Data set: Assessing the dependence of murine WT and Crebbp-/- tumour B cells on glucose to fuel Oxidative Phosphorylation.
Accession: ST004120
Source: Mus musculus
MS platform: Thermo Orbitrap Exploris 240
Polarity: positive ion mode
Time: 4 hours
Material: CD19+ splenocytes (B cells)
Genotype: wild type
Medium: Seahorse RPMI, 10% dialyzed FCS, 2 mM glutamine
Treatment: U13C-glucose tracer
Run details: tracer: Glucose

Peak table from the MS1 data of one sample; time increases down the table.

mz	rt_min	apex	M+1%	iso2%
212.090	4.16	2.5e5	-	-
417.198	4.16	1.2e5	-	-
438.179	4.16	5.5e4	-	-
212.052	4.16	5.1e4	-	-
262.165	4.21	9.0e4	-	-
194.085	4.23	8.5e5	-	-
130.050	4.23	5.8e4	-	-
212.137	4.23	5.7e4	-	-
76.076	4.24	5.2e4	-	-
212.099	4.26	6.4e5	-	-
118.086	4.29	7.3e5	-	-
343.190	4.29	1.0e5	-	-
95.061	4.30	9.5e5	-	-
215.094	4.30	1.3e5	-	-
515.316	4.30	4.8e4	-	-
146.083	4.30	4.4e4	-	-
194.118	4.32	9.1e5	-	-
186.124	4.32	4.2e5	-	-
204.133	4.32	4.8e4	-	-
136.087	4.32	4.8e4	-	-
434.039	4.34	1.1e5	-	-
104.072	4.34	7.8e4	-	-
330.264	4.34	4.5e4	-	-
212.103	4.35	2.6e5	-	-
103.087	4.37	9.5e5	-	-
98.071	4.37	4.0e5	-	-
101.071	4.37	2.4e5	-	-
126.103	4.37	1.2e5	-	-
87.055	4.37	7.8e4	-	-
97.076	4.37	4.8e4	-	-
536.141	4.38	4.5e4	-	-
95.061	4.41	9.2e5	-	-
253.180	4.41	5.2e4	-	-
212.089	4.43	2.4e5	-	-
242.223	4.43	7.3e4	-	-
283.169	4.44	4.6e4	-	-
204.141	4.44	4.4e4	-	-
162.076	4.46	1.1e5	-	-
204.116	4.48	4.0e5	-	-
204.114	4.48	1.6e5	-	-
204.112	4.48	1.0e5	-	-
204.135	4.49	9.7e4	-	-
204.109	4.49	6.9e4	-	-
212.080	4.49	4.3e4	-	-
103.087	4.51	1.0e6	-	-
101.071	4.51	1.7e5	-	-
97.076	4.51	6.2e4	-	-
145.050	4.51	5.4e4	-	-
212.107	4.52	6.0e4	-	-
239.201	4.54	6.0e4	-	-
146.980	4.54	5.9e4	-	-
223.169	4.54	5.2e4	-	-
175.133	4.54	5.1e4	-	-
181.097	4.54	4.7e4	-	-
186.124	4.55	4.1e5	-	-
213.185	4.55	7.5e4	-	-
267.174	4.55	4.6e4	-	-
206.127	4.57	4.1e5	11	-
205.120	4.57	2.5e5	-	-
267.232	4.57	4.6e4	-	-
72.081	4.57	4.5e4	-	-
204.131	4.58	1.6e5	-	-
85.029	4.58	9.4e4	-	-
204.082	4.58	6.8e4	-	-
239.106	4.60	2.8e5	-	-
290.123	4.60	1.7e5	-	-
271.227	4.60	5.6e4	-	-
392.192	4.60	4.7e4	-	-
187.097	4.60	4.6e4	-	-
215.094	4.62	1.4e5	-	-
199.169	4.68	6.1e4	-	-
380.337	4.68	5.8e4	-	-
253.216	4.68	4.8e4	-	-
95.061	4.69	9.7e5	-	-
86.097	4.69	7.5e5	6	-
514.312	4.69	1.7e5	31	-
98.071	4.72	9.9e5	-	-
103.087	4.72	7.6e5	-	-
124.087	4.72	3.8e5	-	-
101.071	4.72	2.0e5	-	-
122.071	4.72	7.8e4	-	-
140.082	4.72	6.4e4	-	-
370.234	4.74	1.7e5	-	-
212.089	4.76	2.8e5	-	-
343.190	4.76	1.1e5	-	-
137.046	4.77	1.7e5	-	-
269.088	4.77	1.3e5	-	-
274.105	4.77	4.7e4	-	-
291.070	4.79	1.1e5	-	-
536.141	4.79	6.2e4	-	-
194.118	4.80	8.4e5	-	-
190.107	4.80	3.0e5	-	-
194.085	4.83	7.6e5	-	-
212.138	4.85	4.8e4	-	-
152.054	4.88	6.3e4	-	-
527.157	4.88	4.8e4	-	-
133.032	4.90	1.2e5	-	-
85.076	4.91	3.8e5	-	-
103.087	4.91	3.0e5	-	-
361.146	4.93	8.5e4	-	-
